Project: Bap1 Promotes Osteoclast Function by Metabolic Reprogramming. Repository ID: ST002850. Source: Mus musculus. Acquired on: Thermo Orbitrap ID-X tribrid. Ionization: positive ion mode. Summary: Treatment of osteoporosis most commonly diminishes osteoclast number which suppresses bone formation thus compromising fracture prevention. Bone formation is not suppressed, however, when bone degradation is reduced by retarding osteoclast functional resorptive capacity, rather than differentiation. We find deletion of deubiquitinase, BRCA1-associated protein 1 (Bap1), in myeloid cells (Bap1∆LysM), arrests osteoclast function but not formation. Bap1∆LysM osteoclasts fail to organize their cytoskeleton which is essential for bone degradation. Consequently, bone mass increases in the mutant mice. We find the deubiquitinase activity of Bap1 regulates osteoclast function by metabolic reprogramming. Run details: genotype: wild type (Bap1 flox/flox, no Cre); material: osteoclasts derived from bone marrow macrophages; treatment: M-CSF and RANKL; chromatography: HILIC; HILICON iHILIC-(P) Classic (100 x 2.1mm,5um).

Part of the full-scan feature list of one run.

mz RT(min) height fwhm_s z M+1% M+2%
262.888 10.30 9.7e4 12 - - -
433.897 10.30 5.4e4 12 - - -
193.998 10.30 3.5e4 202 - - -
325.161 10.30 3.2e4 13 1 14 -
438.853 10.30 2.9e4 12 - - -
284.870 10.30 2.6e4 12 - - -
614.816 10.30 2.2e4 10 - - -
592.834 10.30 1.6e4 12 - - -
514.858 10.30 1.6e4 10 - - -
673.796 10.30 1.3e4 8 - - -
636.798 10.30 1.1e4 10 - - -
695.778 10.30 9.9e3 8 - - -
98.071 10.33 2.5e5 10 - - -
138.091 10.33 1.9e5 19 - - -
102.128 10.33 7.2e4 19 - - -
274.959 10.33 1.4e4 10 - - -
216.140 10.37 1.1e4 29 - - -
187.629 10.37 9.9e3 21 - - -
604.385 10.40 2.5e4 8 1 46 -
387.012 10.40 9.4e3 8 - - -
562.976 10.40 9.3e3 11 - - -
345.059 10.43 3.2e4 13 - - -
499.041 10.43 2.0e4 15 - - -
231.145 10.43 1.5e4 17 - - -
128.082 10.43 1.4e4 125 - - -
444.380 10.43 1.3e4 31 - - -
245.148 10.43 9.7e3 17 - - -
164.007 10.43 9.2e3 69 - - -
147.116 10.43 9.1e3 6 - - -
92.037 10.46 2.3e5 19 - - -
84.081 10.46 2.1e5 11 1 4 -
115.087 10.46 1.9e5 17 - - -
123.055 10.46 1.5e5 38 - - -
129.102 10.46 2.6e4 15 - - -
367.041 10.46 2.2e4 13 - - -
521.023 10.46 2.1e4 15 - - -
244.140 10.46 1.8e4 13 - - -
263.166 10.46 1.8e4 17 2 21 -
201.632 10.46 1.6e4 21 - - -
191.077 10.46 1.5e4 13 - - -
543.005 10.46 1.4e4 15 - - -
250.159 10.46 1.3e4 13 2 24 -
405.025 10.46 1.0e4 10 - - -
358.201 10.46 9.9e3 8 - - -
323.077 10.46 9.5e3 11 - - -
129.077 10.46 9.4e3 69 - - -
696.987 10.46 9.0e3 13 - - -
269.166 10.53 3.0e4 17 2 39 -
253.146 10.53 1.3e4 19 - - -
200.637 10.53 8.5e3 23 - - -
138.091 10.56 1.9e5 17 - - -
114.066 10.56 6.7e4 10 - - -
162.009 10.59 2.1e4 54 - - -
265.145 10.59 9.0e3 10 - - -
123.055 10.62 1.4e5 6 - - -
158.092 10.62 7.0e4 6 1 15 -
130.097 10.62 6.3e4 6 - - -
114.103 10.62 1.1e4 8 - - -
115.087 10.68 1.0e5 8 - - -
175.123 10.68 5.1e4 9 - - -
428.273 10.68 1.7e4 21 - - -
70.065 10.68 1.2e4 21 - - -
157.108 10.68 1.2e4 13 - - -
158.092 10.72 1.7e5 8 1 6 -
214.640 10.72 1.6e5 21 2 22 -
130.098 10.72 1.1e5 9 1 7 -
116.071 10.72 9.6e4 17 1 8 -
176.116 10.72 8.3e4 13 1 6 14
197.101 10.72 4.7e4 13 - - -
88.112 10.72 4.1e4 34 - - -
219.083 10.72 2.0e4 15 - - -
373.065 10.72 2.0e4 13 - - -
209.630 10.72 1.7e4 17 - - -
386.207 10.72 8.5e3 11 - - -
175.114 10.75 5.7e4 11 - - -
337.899 10.75 4.6e4 11 - - -
175.125 10.75 2.8e4 15 - - -
175.128 10.75 1.6e4 9 - - -
395.047 10.75 1.6e4 15 - - -
114.103 10.75 1.6e4 9 - - -
99.075 10.75 1.1e4 130 - - -
571.011 10.75 1.0e4 13 - - -
189.135 10.84 1.5e4 13 - - -
98.071 10.94 2.3e5 19 - - -
146.980 10.94 1.5e5 27 - - -
124.087 10.94 5.7e4 11 - - -
91.029 11.00 4.3e4 65 - - -
132.077 11.06 3.3e4 8 - - -
104.107 11.06 2.1e4 14 - - -
198.953 11.10 8.1e4 175 - - -
104.082 11.10 1.1e4 15 - - -
146.980 11.13 1.5e5 10 - - -
124.087 11.13 5.5e4 15 - - -
572.863 11.13 1.8e4 50 - - -
235.966 11.13 1.5e4 107 - - -
417.865 11.13 1.2e4 12 - - -
165.051 11.16 1.3e4 153 - - -
233.915 11.23 3.0e4 204 - - -
276.930 11.23 1.5e4 67 - - -
596.809 11.23 1.1e4 48 - - -
574.827 11.23 9.6e3 46 - - -
123.055 11.26 1.7e5 29 - - -
146.980 11.26 1.5e5 14 - - -
88.112 11.26 3.6e4 32 - - -
550.881 11.26 2.3e4 46 - - -
277.977 11.26 1.2e4 61 - - -
236.909 11.26 9.1e3 52 - - -
198.953 11.29 8.4e4 13 - - -
102.128 11.29 6.1e4 33 - - -
138.091 11.32 2.0e5 33 - - -
74.071 11.32 1.4e4 31 - - -
194.085 11.32 1.0e4 23 - - -
176.969 11.42 1.3e4 10 - - -
212.095 11.45 2.0e5 19 - - -
128.954 11.45 4.7e4 15 - - -
146.980 11.48 1.7e5 23 - - -
220.935 11.48 1.2e5 42 - - -
198.953 11.48 8.2e4 8 - - -
396.899 11.48 4.4e4 50 - - -
75.055 11.48 1.5e4 40 - - -
298.912 11.48 1.5e4 48 - - -
594.845 11.48 1.4e4 38 - - -
114.066 11.51 8.7e4 67 - - -
157.170 11.51 7.5e4 10 - - -
418.881 11.51 3.9e4 42 - - -
122.095 11.51 1.8e4 10 - - -
259.966 11.51 1.8e4 98 - - -
202.924 11.51 1.0e4 52 - - -
616.827 11.51 1.0e4 15 - - -
440.863 11.55 3.1e4 13 - - -
462.845 11.58 2.1e4 12 - - -
484.827 11.58 1.0e4 12 - - -
103.956 11.58 8.3e3 50 - - -
129.139 11.61 9.3e3 10 - - -
98.071 11.64 2.4e5 10 - - -
157.170 11.64 1.4e5 35 1 8 -
198.953 11.64 1.0e5 11 - - -
220.935 11.67 1.9e5 13 - - -
128.950 11.67 2.8e4 18 - - -
202.925 11.67 1.3e4 21 - - -
242.917 11.70 1.4e5 22 - - -
264.899 11.70 1.0e5 27 - - -
348.881 11.70 1.2e4 26 - - -
370.863 11.73 2.2e4 19 - - -
128.962 11.73 1.8e4 22 - - -
392.845 11.73 1.5e4 23 - - -
454.845 11.73 1.4e4 18 - - -
538.828 11.73 1.2e4 21 - - -
286.881 11.76 6.8e4 25 - - -
274.919 11.76 4.8e4 15 - - -
665.821 11.76 4.1e4 10 - - -
326.874 11.76 3.8e4 23 - - -
634.821 11.76 2.6e4 10 - - -
340.894 11.76 2.1e4 10 - - -
212.936 11.76 2.0e4 17 - - -
811.803 11.76 2.0e4 12 - - -
990.759 11.76 1.8e4 10 - - -
408.870 11.76 1.3e4 9 - - -
658.777 11.76 1.2e4 14 - - -
676.811 11.79 2.5e5 12 1 8 -
486.839 11.79 2.4e5 12 - - -
548.865 11.79 2.4e5 14 1 10 -
614.811 11.79 1.9e5 12 1 7 -
128.951 11.79 1.9e5 12 - - -
526.883 11.79 1.6e5 14 1 8 -
128.957 11.79 1.3e5 14 - - -
738.812 11.79 1.2e5 12 1 12 -
316.921 11.79 9.4e4 15 - - -
694.848 11.79 7.8e4 14 - - -
422.885 11.79 7.1e4 14 - - -
610.866 11.79 7.1e4 12 - - -
234.912 11.79 7.0e4 14 - - -
760.794 11.79 6.5e4 12 - - -
274.903 11.79 6.5e4 10 - - -
636.793 11.79 6.2e4 12 - - -
274.901 11.79 5.3e4 14 - - -
104.992 11.79 4.8e4 15 - - -
906.776 11.79 4.7e4 9 - - -
782.776 11.79 4.3e4 12 - - -
696.820 11.79 3.7e4 10 - - -
778.830 11.79 3.6e4 14 - - -
234.927 11.79 3.1e4 14 - - -
833.784 11.79 3.0e4 5 - - -
274.921 11.79 3.0e4 10 - - -
302.905 11.79 3.0e4 12 - - -
581.838 11.79 2.9e4 9 - - -
769.812 11.79 2.9e4 10 - - -
780.803 11.79 2.9e4 9 - - -
791.794 11.79 2.7e4 7 - - -
314.903 11.79 2.6e4 14 - - -
561.830 11.79 2.5e4 7 - - -
727.821 11.79 2.4e4 10 - - -
462.878 11.79 2.3e4 10 - - -
612.838 11.79 2.3e4 7 - - -
623.830 11.79 2.2e4 9 - - -
685.830 11.79 2.2e4 10 - - -
749.802 11.79 2.0e4 7 - - -
864.784 11.79 1.8e4 10 - - -
928.758 11.79 1.7e4 7 - - -
236.933 11.79 1.2e4 21 - - -
